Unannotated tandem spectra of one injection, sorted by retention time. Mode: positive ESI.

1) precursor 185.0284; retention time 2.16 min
55.935/23
57.034/46
70.958/53
72.938/35
88.969/25
90.948/29
125.166/22
130.979/28
148.010/122
157.015/1000
165.041/226
166.048/39

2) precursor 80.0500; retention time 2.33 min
53.003/488
53.998/151
62.913/57
76.933/55
80.050/1000

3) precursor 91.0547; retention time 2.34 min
57.935/44
63.894/27
65.039/218
72.937/89
73.047/88
76.995/35
88.005/174
89.002/95
91.054/1000

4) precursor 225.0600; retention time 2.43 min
50.911/106
84.045/155
165.065/429
166.068/1000
167.069/835
168.073/862
207.056/140
210.087/146

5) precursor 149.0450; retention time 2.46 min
65.039/99
73.047/419
75.027/355
91.058/1000
93.037/581
121.029/523
121.066/118
149.045/626

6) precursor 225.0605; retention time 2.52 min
51.852/427
69.385/492
84.045/1000
91.057/490
138.699/571

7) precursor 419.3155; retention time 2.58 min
57.071/530
71.086/1000
82.890/34
85.056/32
85.102/493
116.077/34
149.023/934
191.874/37
225.846/64

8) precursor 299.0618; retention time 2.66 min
70.066/306
70.935/51
73.047/68
84.045/140
91.058/111
130.049/58
137.928/56
268.997/97
283.028/117
285.027/319
299.062/1000

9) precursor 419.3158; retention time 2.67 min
57.071/548
71.086/1000
85.102/454
121.096/36
149.023/883
211.040/38
248.090/41
322.795/40

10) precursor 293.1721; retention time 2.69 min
57.071/109
74.097/1000
149.023/26
220.083/338

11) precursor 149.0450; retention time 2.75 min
65.039/146
73.047/470
75.027/201
91.058/1000
93.037/462
93.043/91
121.029/421
149.045/431

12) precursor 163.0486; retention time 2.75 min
80.946/318
97.008/283
98.956/66
99.012/38
105.034/44
105.070/41
116.966/588
121.065/78
125.003/64
126.871/33
131.026/48
132.903/38
133.008/91
135.023/62
135.081/41
137.039/107
139.982/1000
140.033/157
145.008/204
151.018/335

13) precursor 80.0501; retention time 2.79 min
53.003/644
53.998/101
59.062/48
64.085/53
80.050/1000

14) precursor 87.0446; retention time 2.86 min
53.003/84
55.055/96
56.966/220
59.050/128
67.055/21
69.071/1000
70.066/70
84.016/48
87.045/760

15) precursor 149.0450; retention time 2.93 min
65.039/153
73.047/508
75.027/285
87.044/95
91.058/1000
93.037/625
109.980/102
121.029/575
121.038/114
149.044/528

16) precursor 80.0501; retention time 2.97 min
53.003/602
53.998/100
69.151/59
72.475/52
80.050/1000

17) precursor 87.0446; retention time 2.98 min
53.003/68
55.055/57
56.965/221
57.034/20
59.050/115
67.055/28
69.070/1000
70.066/44
75.010/25
84.016/55
87.045/718

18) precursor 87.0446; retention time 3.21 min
53.003/59
55.055/84
56.965/265
59.050/138
69.070/1000
70.066/36
84.016/24
87.045/728

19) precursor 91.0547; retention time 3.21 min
53.984/13
57.936/29
65.039/216
72.937/30
73.047/27
88.005/78
88.907/16
89.002/51
91.055/1000

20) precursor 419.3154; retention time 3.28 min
57.071/458
71.086/1000
85.102/498
149.023/888
265.305/43
367.843/45

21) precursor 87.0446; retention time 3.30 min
53.003/63
55.055/84
56.965/264
59.050/129
69.071/1000
70.066/37
75.010/29
84.015/55
87.045/678

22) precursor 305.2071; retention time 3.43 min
57.070/123
74.097/1000
220.234/322
265.106/73
303.334/86

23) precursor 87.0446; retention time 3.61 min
53.003/59
55.055/86
56.965/302
57.034/20
59.050/147
67.055/24
69.071/1000
70.066/38
84.016/50
87.045/729

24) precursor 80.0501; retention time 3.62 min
51.338/45
53.003/693
53.998/144
56.181/53
59.815/49
63.368/62
80.050/1000

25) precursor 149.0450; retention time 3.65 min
53.982/75
73.047/391
75.027/236
91.058/1000
93.037/503
121.028/407
121.038/74
149.045/432

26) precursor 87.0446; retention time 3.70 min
53.003/67
55.055/74
56.966/299
57.034/20
59.050/115
69.034/21
69.071/1000
70.066/39
84.015/43
87.045/739

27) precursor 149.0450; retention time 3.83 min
65.039/114
73.047/303
75.027/226
91.058/1000
93.037/338
106.900/83
111.044/83
121.029/377
121.039/133
149.044/386

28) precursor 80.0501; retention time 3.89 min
53.003/673
53.998/111
60.030/44
80.050/1000

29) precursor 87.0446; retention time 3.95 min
53.003/81
55.055/90
56.965/297
59.050/119
67.055/30
69.070/1000
70.066/40
84.016/48
87.045/761

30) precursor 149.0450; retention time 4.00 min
55.930/79
65.039/146
73.047/392
75.027/259
91.058/1000
93.037/460
96.857/68
121.028/325
121.038/78
149.045/539

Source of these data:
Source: Synechococcus elongatus
Mass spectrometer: Q Exactive HF
Preparation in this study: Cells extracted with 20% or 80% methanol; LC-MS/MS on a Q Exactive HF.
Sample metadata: genotype: cutA deletion; extract: 20% methanol; strain: PCC 7942
Study: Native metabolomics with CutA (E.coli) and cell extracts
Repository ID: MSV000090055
